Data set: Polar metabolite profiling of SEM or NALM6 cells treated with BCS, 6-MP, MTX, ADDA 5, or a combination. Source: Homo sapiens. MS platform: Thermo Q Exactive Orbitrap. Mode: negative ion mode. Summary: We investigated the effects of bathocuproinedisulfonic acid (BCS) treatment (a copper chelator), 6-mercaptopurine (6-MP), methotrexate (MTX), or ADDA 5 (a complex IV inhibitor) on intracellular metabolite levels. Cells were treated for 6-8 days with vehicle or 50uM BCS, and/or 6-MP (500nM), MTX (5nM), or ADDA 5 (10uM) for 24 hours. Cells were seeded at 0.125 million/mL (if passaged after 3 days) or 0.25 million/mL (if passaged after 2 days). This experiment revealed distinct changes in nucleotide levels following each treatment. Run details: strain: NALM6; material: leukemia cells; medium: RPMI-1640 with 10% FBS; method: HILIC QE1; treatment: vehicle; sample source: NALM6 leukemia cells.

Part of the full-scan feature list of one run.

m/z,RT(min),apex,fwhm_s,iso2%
222.982,2.56,1.3e6,4,-
105.046,2.56,1.3e6,11,-
338.100,2.56,1.3e6,3,-
106.017,2.56,1.3e6,11,-
662.982,2.56,1.3e6,5,-
293.176,2.56,1.3e6,3,-
192.067,2.56,1.2e6,6,-
123.057,2.56,1.2e6,13,-
283.265,2.56,1.2e6,16,-
165.031,2.56,1.1e6,13,-
176.035,2.56,1.0e6,6,-
204.078,2.56,1.0e6,13,-
151.981,2.56,1.0e6,13,-
179.046,2.56,9.9e5,13,-
171.066,2.56,9.8e5,13,-
95.025,2.56,9.3e5,15,-
151.010,2.56,9.2e5,11,-
175.025,2.56,8.7e5,15,-
183.013,2.56,8.6e5,24,-
591.160,2.56,8.5e5,3,-
229.959,2.56,8.4e5,3,-
350.009,2.56,8.1e5,9,-
398.970,2.56,7.9e5,3,-
242.177,2.56,7.9e5,5,-
200.998,2.56,7.8e5,39,-
195.030,2.56,7.7e5,6,-
172.958,2.56,7.7e5,13,-
101.061,2.56,7.6e5,15,-
211.098,2.56,7.6e5,11,-
378.041,2.56,7.5e5,6,-
198.004,2.56,7.3e5,21,-
233.972,2.56,7.2e5,3,-
98.025,2.56,6.9e5,64,-
201.982,2.56,6.7e5,6,-
232.988,2.56,6.5e5,4,-
216.993,2.56,6.5e5,10,-
323.089,2.56,6.4e5,3,-
274.003,2.56,6.2e5,6,-
137.025,2.56,6.1e5,13,-
139.051,2.56,6.1e5,15,-
150.002,2.56,6.0e5,11,-
302.061,2.56,6.0e5,3,-
292.040,2.56,5.9e5,3,-
250.018,2.56,5.8e5,12,-
101.025,2.56,5.8e5,40,-
119.025,2.56,5.7e5,6,-
261.967,2.56,5.6e5,4,-
461.042,2.56,5.2e5,4,-
235.073,2.56,5.2e5,4,-
397.975,2.56,5.1e5,3,-
111.056,2.56,4.9e5,13,-
167.005,2.56,4.9e5,13,-
764.971,2.59,3.4e6,10,22
164.059,2.59,7.0e5,10,-
821.576,2.59,5.1e5,13,-
183.995,2.64,5.7e6,13,-
147.057,2.64,3.1e6,13,-
187.061,2.64,7.0e5,6,-
119.062,2.64,5.9e5,11,-
210.023,2.64,5.6e5,6,-
413.943,2.67,9.6e6,6,11
178.992,2.67,7.3e6,8,-
123.999,2.67,3.2e6,13,-
167.989,2.67,3.0e6,10,-
193.008,2.67,2.8e6,15,-
545.046,2.67,2.7e6,8,-
310.003,2.67,2.5e6,8,-
190.055,2.67,2.3e6,15,-
426.956,2.67,2.3e6,5,-
410.961,2.67,2.2e6,5,10
185.003,2.67,1.8e6,13,-
154.963,2.67,1.7e6,8,-
164.989,2.67,1.5e6,13,-
352.992,2.67,1.4e6,9,8
339.030,2.67,1.4e6,15,-
222.982,2.67,1.3e6,3,-
126.012,2.67,1.3e6,8,34
261.938,2.67,1.2e6,8,-
820.573,2.67,1.1e6,13,-
183.984,2.67,9.1e5,8,-
209.057,2.67,8.5e5,10,-
284.024,2.67,8.2e5,8,-
605.972,2.67,8.2e5,5,16
266.013,2.67,7.4e5,4,-
193.062,2.67,7.4e5,13,-
229.959,2.67,7.3e5,9,-
382.007,2.67,7.0e5,10,-
766.542,2.67,6.7e5,13,-
181.015,2.67,6.4e5,6,-
107.991,2.67,6.2e5,15,-
191.047,2.67,6.1e5,15,-
106.041,2.67,6.0e5,15,-
199.961,2.67,5.9e5,11,-
163.077,2.67,5.7e5,13,-
846.588,2.67,5.6e5,13,-
403.964,2.67,5.5e5,6,-
181.992,2.67,5.4e5,6,-
350.046,2.67,5.1e5,10,-
186.114,2.67,4.9e5,13,-
94.981,2.70,9.5e6,15,-
